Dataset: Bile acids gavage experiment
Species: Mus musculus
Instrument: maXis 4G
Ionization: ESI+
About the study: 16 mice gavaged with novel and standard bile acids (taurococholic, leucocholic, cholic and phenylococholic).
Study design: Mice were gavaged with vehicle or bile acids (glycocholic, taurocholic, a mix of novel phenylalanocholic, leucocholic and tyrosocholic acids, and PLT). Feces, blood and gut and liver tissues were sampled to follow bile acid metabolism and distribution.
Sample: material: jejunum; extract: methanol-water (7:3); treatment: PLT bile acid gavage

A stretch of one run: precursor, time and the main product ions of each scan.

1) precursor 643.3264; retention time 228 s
strong (>30%): 215.1406 244.1653 640.4374 641.4390 643.3281
medium (5-30%): 171.1134 186.1246 214.1200 229.1191 229.1541 244.1252 263.1378 284.1989 302.1337 397.2813 398.2011 513.3028 641.3272

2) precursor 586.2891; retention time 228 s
strong (>30%): 86.1018 110.0763 129.1054 147.1166 155.0948 157.1389 203.1055 215.1384 229.1557 243.1332 244.1332 249.1012 266.1273 279.1295 357.2137 513.2983 539.3138 567.3063

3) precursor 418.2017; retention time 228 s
strong (>30%): 86.1006 102.0598 110.0754 120.0852 129.1067 136.0764 143.1201 156.0788 173.1295 187.1054 199.1833 201.1260 211.1472 212.1029 229.1184 239.1190 255.1487
medium (5-30%): 272.1737

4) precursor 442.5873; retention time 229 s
strong (>30%): 129.1060 175.1195 185.0576 202.0831 230.0764 298.1377
medium (5-30%): 84.0868 86.1026 110.0750 120.0839 143.1222 156.0775 195.0403 201.1257 212.1412 230.1489 271.1754 439.2648

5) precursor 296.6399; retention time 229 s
strong (>30%): 86.1017 110.0753 120.0829 129.1045 147.1183
medium (5-30%): 84.0479 84.0850 91.0567 130.0667 145.0297 149.0854 156.0752 173.1297 175.1210 181.1029 195.0869 199.1118 224.1221

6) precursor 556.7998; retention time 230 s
strong (>30%): 116.0742 129.1048 136.0762 187.1057 201.1243 215.1375 229.0979 243.1339 328.1888 518.2596 554.2764 556.8044
medium (5-30%): 148.0064 229.1568 244.1668 429.2645 513.2986 536.2623

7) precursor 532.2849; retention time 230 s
strong (>30%): 129.1066 271.1373 335.2348 460.2499 478.2630
medium (5-30%): 110.0731 120.0840 157.1015 201.1231 208.0642 215.1372 234.1218 245.1095 263.1407 336.2411 353.2472 513.2947 517.2743

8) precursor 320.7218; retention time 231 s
strong (>30%): 129.1050 143.1198 147.1149 244.1658
medium (5-30%): 84.0864 86.1017 110.0739 120.0828 130.0892 136.0792 156.0806 185.1673 199.1802 209.1282 213.1584 226.1552 245.1704
weak (<5%): 227.1566

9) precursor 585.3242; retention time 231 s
strong (>30%): 230.0771 300.1896 343.1600 583.3022 585.3162
medium (5-30%): 86.1032 110.0758 129.1038 171.1511 199.1443 215.1389 230.1490 242.1510 249.0945 314.1689 315.1619 471.2131 529.3292

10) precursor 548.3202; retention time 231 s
strong (>30%): 199.1808 227.1755 231.0973 244.1663
medium (5-30%): 86.1003 120.0858 129.1023 136.0786 147.1129 156.0781 199.1083 200.1850 201.1211 259.1642 263.1369 287.1611 325.1874 358.2133

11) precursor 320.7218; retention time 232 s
strong (>30%): 143.1196 147.1161 244.1646
medium (5-30%): 84.0864 86.1020 110.0749 120.0846 129.1061 130.0892 156.0790 171.1141 183.1502 185.1665 199.1806 213.1575 226.1558 245.1706
weak (<5%): 211.1464

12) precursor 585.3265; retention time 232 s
strong (>30%): 230.0772
medium (5-30%): 129.1046 169.0994 171.1500 199.1444 202.0826 215.1377 230.1499 231.0853 242.1437 298.1379 300.1920 314.1678 315.1645 343.1579 385.2067 428.2821 529.3331
